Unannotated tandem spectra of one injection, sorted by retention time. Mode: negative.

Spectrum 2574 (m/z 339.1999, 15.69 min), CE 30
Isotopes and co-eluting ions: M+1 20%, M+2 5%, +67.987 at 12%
339.1999 = 999
201.8592 = 15
183.0126 = 30
163.1136 = 12
97.0341 = 20
97.0271 = 35
75.0658 = 9
59.9284 = 10

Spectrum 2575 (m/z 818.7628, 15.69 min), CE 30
761.4597 = 29
758.7355 = 53
744.5569 = 71
623.3948 = 32
473.2062 = 29
401.2452 = 34
365.3642 = 30
327.7422 = 30
281.2489 = 319
255.2325 = 145
239.2393 = 43
209.2033 = 29
123.0143 = 26
97.0317 = 54
78.9593 = 26
59.0137 = 999

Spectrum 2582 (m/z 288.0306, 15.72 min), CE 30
227.9735 = 85
203.9731 = 98
158.9391 = 69
97.0278 = 56
61.9882 = 58
59.0137 = 999

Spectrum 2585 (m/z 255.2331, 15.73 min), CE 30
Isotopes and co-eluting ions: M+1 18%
255.2331 = 999
72.1801 = 11

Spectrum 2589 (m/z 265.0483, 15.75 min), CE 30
265.0518 = 63
121.0296 = 999
96.9602 = 613

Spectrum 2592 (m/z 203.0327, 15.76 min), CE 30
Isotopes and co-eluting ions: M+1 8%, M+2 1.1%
121.0296 = 999
59.0137 = 23

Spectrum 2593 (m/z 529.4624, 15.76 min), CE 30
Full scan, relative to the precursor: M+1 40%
529.4633 = 999
367.2530 = 106
201.0625 = 175
97.0292 = 492
71.0894 = 97
53.0720 = 101

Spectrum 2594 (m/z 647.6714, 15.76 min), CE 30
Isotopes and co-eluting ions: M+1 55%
647.6719 = 999
613.0596 = 92
430.0139 = 92
401.0982 = 91
301.0135 = 83
201.0815 = 73
151.9604 = 88
100.9724 = 77
97.0301 = 129

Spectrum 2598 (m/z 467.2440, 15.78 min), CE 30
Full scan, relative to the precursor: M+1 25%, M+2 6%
442.1748 = 92
407.2843 = 100
398.4841 = 109
286.7147 = 87
278.0481 = 101
252.1271 = 102
147.0099 = 84
136.1803 = 76
97.0308 = 130
96.0849 = 78
59.0138 = 999

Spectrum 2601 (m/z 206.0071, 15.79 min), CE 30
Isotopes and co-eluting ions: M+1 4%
97.0291 = 27
61.9883 = 999

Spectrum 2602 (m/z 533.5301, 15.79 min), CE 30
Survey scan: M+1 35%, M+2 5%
533.5311 = 999
323.0963 = 72
185.0230 = 72
111.0687 = 80
97.0322 = 160
72.9720 = 71

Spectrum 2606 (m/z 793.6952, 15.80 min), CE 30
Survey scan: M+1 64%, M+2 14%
690.5962 = 43
650.9949 = 42
628.1872 = 38
374.2077 = 43
233.0824 = 42
229.9311 = 40
97.0277 = 42
70.9804 = 32
59.0137 = 999

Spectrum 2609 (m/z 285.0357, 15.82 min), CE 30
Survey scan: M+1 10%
259.3033 = 23
203.0327 = 288
182.9786 = 29
141.0170 = 52
123.9827 = 23
121.0296 = 999
97.0305 = 42
77.9038 = 22
59.0137 = 129

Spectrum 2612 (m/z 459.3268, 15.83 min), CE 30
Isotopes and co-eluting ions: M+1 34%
459.3272 = 999
309.3582 = 29
294.0201 = 25
129.9626 = 28
97.0291 = 42
51.0386 = 51

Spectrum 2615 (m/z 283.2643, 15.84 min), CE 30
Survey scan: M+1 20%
283.2643 = 999
72.0260 = 10

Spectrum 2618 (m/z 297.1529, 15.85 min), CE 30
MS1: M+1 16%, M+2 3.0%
297.1530 = 999
193.9453 = 14
183.0124 = 46
109.8587 = 14
97.0300 = 44
73.9167 = 12
71.9310 = 63
71.9265 = 39

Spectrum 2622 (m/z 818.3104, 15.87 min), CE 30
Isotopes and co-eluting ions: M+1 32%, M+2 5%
744.5619 = 134
542.3214 = 49
509.7170 = 44
396.4320 = 55
281.2487 = 366
255.2333 = 108
171.1263 = 46
142.1192 = 39
118.0969 = 41
97.0315 = 215
61.9887 = 41
59.0138 = 999

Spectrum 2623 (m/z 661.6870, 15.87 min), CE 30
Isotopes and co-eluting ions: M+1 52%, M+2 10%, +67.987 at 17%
661.6887 = 999
587.6315 = 80
518.1451 = 79
292.3388 = 68
288.1661 = 68
265.2620 = 78
260.7899 = 75
97.0315 = 109

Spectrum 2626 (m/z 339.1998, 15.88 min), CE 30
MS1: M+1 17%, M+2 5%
339.2000 = 999
257.2389 = 15
214.0963 = 8
183.0111 = 42
151.0986 = 8
97.0326 = 11
86.0440 = 9
61.9881 = 10
59.0137 = 10
56.9544 = 7

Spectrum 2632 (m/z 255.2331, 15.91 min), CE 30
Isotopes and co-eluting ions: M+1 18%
255.2331 = 999
97.0326 = 11

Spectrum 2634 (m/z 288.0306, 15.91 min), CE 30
288.0307 = 30
229.9893 = 22
228.9816 = 21
227.9737 = 85
206.0077 = 22
203.9731 = 82
158.9392 = 61
61.9883 = 70
59.0138 = 999

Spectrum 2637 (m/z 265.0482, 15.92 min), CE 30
265.0507 = 50
121.0296 = 999
97.0339 = 28
97.0268 = 32
96.9602 = 476

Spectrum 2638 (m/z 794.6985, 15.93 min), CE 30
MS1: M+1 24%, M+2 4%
734.7522 = 105
523.7512 = 78
412.7796 = 76
331.4112 = 74
261.1294 = 72
140.0484 = 71
97.0327 = 80
97.0274 = 102
92.9418 = 68
66.8811 = 64
59.0137 = 999

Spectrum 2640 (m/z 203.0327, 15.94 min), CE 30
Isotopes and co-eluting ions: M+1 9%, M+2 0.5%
121.0296 = 999
59.0138 = 27

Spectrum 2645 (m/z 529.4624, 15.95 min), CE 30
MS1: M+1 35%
529.4615 = 999
387.2318 = 101
278.0800 = 100
236.7948 = 79
201.9301 = 78
182.0372 = 82
97.0307 = 175

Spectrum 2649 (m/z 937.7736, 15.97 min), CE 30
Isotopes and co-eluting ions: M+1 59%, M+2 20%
535.1989 = 812
484.6674 = 799
421.0300 = 628
283.1343 = 728
255.2328 = 804
205.9563 = 720
162.1340 = 619
154.9694 = 557
97.0317 = 999
76.9082 = 592

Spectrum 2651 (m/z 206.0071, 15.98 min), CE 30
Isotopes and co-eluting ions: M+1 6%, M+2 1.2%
61.9883 = 999

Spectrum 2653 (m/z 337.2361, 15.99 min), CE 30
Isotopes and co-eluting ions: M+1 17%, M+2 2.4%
337.2374 = 152
255.2330 = 999
97.0351 = 27
97.0282 = 87
59.0138 = 131

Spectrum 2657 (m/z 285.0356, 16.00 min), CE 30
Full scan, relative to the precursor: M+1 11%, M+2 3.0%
203.0329 = 315
182.9794 = 31
141.0167 = 50
121.0295 = 999
97.0276 = 25
90.0657 = 22
59.0138 = 137

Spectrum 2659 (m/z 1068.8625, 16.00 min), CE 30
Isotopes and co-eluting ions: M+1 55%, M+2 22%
994.8250 = 270
698.8274 = 37
505.4984 = 619
477.4685 = 77
309.2820 = 82
281.2486 = 999
255.2337 = 39
224.0706 = 34

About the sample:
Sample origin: Mus musculus
Mass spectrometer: Thermo Q Exactive Plus Orbitrap
Material: Neuro2A cells
Time: 48 hours after transfection
Method: negative ionization, reversed phase lipidomics
Strain: N2A Piezo1 knockout cell line
This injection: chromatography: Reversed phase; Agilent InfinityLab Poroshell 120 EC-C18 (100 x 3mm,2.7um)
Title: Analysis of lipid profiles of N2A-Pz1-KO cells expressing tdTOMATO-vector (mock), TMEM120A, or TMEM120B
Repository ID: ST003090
